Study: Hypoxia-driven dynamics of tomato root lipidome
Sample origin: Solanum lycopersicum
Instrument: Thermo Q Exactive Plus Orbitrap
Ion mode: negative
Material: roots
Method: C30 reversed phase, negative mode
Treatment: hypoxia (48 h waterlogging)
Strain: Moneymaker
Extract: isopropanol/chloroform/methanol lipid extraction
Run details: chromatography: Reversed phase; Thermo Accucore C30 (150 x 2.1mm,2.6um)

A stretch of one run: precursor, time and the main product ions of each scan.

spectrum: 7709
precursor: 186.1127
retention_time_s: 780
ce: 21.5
moz: [103.8830, 125.0959, 142.0953, 142.8972, 158.8922, 169.0862, 186.1127]
i: [34, 670, 28, 69, 140, 45, 999]

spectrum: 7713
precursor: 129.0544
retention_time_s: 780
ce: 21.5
moz: [85.0281, 99.9244, 101.0229, 129.0549]
i: [999, 459, 264, 320]

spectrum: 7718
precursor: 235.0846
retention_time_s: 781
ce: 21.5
moz: [90.9321, 103.9190, 106.9271, 122.1400, 128.9846, 145.0153, 146.9587, 178.0397, 219.0926]
i: [561, 204, 309, 187, 299, 999, 540, 280, 224]

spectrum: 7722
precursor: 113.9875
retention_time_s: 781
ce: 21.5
moz: [51.0098, 68.9943, 69.9976, 97.9298, 113.9877]
i: [72, 999, 837, 241, 235]

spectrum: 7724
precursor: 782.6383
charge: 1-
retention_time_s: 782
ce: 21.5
moz: [74.8988, 394.4543, 659.6507, 722.6169]
i: [11, 11, 15, 999]

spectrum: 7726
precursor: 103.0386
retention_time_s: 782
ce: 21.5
moz: [57.0331, 59.0486, 103.0386]
i: [999, 226, 318]

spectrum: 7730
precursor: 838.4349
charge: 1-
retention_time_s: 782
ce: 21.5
moz: [141.9596, 279.2334, 301.3065, 540.1857, 778.3894, 810.9458, 820.4186, 838.4344]
i: [77, 81, 45, 87, 345, 57, 189, 999]

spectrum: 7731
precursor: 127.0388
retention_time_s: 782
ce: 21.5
moz: [60.7175, 61.4949, 62.7373, 71.1366, 75.4273, 83.0487, 92.5836, 94.0561, 97.2652, 127.0387]
i: [220, 221, 240, 291, 256, 760, 266, 241, 999, 321]

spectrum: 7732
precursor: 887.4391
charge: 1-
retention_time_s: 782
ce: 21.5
moz: [119.0691, 196.0375, 214.0491, 252.9539, 270.9670, 288.9776, 479.1855, 533.1994, 535.2116, 553.2255, 553.3466, 579.2026, 795.4246, 887.4329]
i: [44, 93, 107, 60, 134, 58, 57, 107, 317, 90, 54, 999, 556, 74]

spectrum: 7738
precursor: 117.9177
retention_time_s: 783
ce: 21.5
moz: [63.0353, 99.9244, 100.9245, 101.9225, 112.8825, 117.9178]
i: [22, 999, 137, 45, 27, 507]

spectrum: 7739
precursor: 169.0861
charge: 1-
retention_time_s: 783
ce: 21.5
moz: [71.0117, 71.0488, 97.0644, 125.0592, 125.0959, 169.0862]
i: [60, 120, 60, 94, 999, 475]

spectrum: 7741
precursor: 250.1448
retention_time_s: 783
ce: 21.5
moz: [59.9663, 187.0484, 218.0204, 250.1446]
i: [19, 24, 20, 999]

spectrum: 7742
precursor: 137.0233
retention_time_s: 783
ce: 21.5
moz: [69.0056, 69.0099, 86.9316, 93.0333, 137.0236]
i: [781, 999, 77, 407, 590]

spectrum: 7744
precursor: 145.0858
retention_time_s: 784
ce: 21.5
moz: [83.0487, 99.0801, 99.9245, 100.9322, 101.0594, 101.9323, 115.9193, 116.9195, 116.9272, 120.9533, 138.1019, 145.0863]
i: [102, 40, 46, 428, 67, 39, 999, 117, 53, 14, 14, 68]

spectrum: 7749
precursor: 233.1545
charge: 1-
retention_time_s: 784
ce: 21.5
moz: [149.8620, 173.1055, 188.9432, 233.1540]
i: [11, 10, 13, 999]

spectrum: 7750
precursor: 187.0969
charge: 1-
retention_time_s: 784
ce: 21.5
moz: [70.8823, 112.8887, 125.0958, 126.0992, 142.8972, 143.8974, 158.8917, 159.8930, 169.0850, 187.0969]
i: [101, 18, 477, 31, 37, 64, 81, 86, 20, 999]

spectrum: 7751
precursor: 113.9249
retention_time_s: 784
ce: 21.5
moz: [68.9619, 68.9660, 68.9943, 69.9976, 97.9298, 113.9249]
i: [206, 533, 429, 387, 118, 999]

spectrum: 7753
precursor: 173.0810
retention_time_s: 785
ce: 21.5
moz: [59.0123, 99.9241, 111.0801, 115.9194, 123.8962, 129.0906, 173.0810]
i: [38, 30, 543, 43, 31, 61, 999]

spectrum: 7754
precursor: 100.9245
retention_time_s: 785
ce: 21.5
moz: [99.9244, 100.9246, 100.9322, 101.0229]
i: [347, 282, 999, 9]

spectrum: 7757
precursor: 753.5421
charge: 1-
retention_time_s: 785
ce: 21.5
moz: [66.9099, 74.0583, 78.9576, 122.9743, 152.9947, 241.2169, 247.2809, 280.2385, 288.2932, 377.2096, 395.2195, 424.2847, 666.5103, 753.5419]
i: [26, 51, 60, 33, 78, 193, 29, 29, 69, 553, 160, 97, 999, 269]

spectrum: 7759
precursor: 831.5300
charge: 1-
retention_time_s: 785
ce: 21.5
moz: [82.1006, 99.8938, 113.0799, 175.9107, 236.0990, 308.1718, 524.2004, 831.5323]
i: [24, 27, 25, 24, 26, 26, 25, 999]

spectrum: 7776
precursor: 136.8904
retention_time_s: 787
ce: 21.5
moz: [93.0330, 136.8904]
i: [286, 999]

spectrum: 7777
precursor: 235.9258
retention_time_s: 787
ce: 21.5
moz: [69.9203, 85.0246, 91.9298, 103.9189, 139.0240, 146.9363, 174.0086, 176.0243, 178.0406]
i: [122, 114, 282, 299, 125, 138, 374, 920, 999]

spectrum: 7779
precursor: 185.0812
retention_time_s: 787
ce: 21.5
moz: [97.0639, 123.0804, 125.0957, 140.8988, 141.0909, 156.8939, 185.0815]
i: [109, 157, 300, 518, 999, 837, 645]

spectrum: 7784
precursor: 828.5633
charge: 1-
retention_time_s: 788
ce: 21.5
moz: [92.0654, 112.9843, 152.9941, 241.0119, 241.2175, 279.2321, 280.2357, 288.2928, 377.2090, 424.2863, 539.2595, 598.3105, 768.5454, 828.5628]
i: [57, 40, 7, 44, 25, 14, 10, 19, 46, 9, 34, 7, 22, 999]

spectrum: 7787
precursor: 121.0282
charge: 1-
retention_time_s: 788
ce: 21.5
moz: [62.0729, 94.0283, 112.0510, 121.0282]
i: [23, 53, 27, 999]

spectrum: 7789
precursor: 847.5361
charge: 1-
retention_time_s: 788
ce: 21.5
moz: [152.9964, 219.2034, 223.0034, 241.0133, 269.2502, 279.2352, 293.2527, 314.7709, 397.8472, 405.2445, 415.2303, 567.2981, 723.3757, 847.5436]
i: [12, 17, 14, 55, 24, 20, 14, 14, 14, 61, 15, 39, 14, 999]

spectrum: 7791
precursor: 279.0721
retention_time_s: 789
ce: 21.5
moz: [105.0961, 129.0179, 142.1142, 165.9119, 219.2706, 263.0190]
i: [407, 999, 344, 383, 582, 383]

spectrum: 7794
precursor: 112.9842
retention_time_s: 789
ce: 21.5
moz: [59.0488, 68.9943, 112.9843]
i: [12, 999, 98]

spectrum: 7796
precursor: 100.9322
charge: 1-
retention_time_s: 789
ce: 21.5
moz: [62.0575, 83.9293, 100.9322]
i: [6, 7, 999]
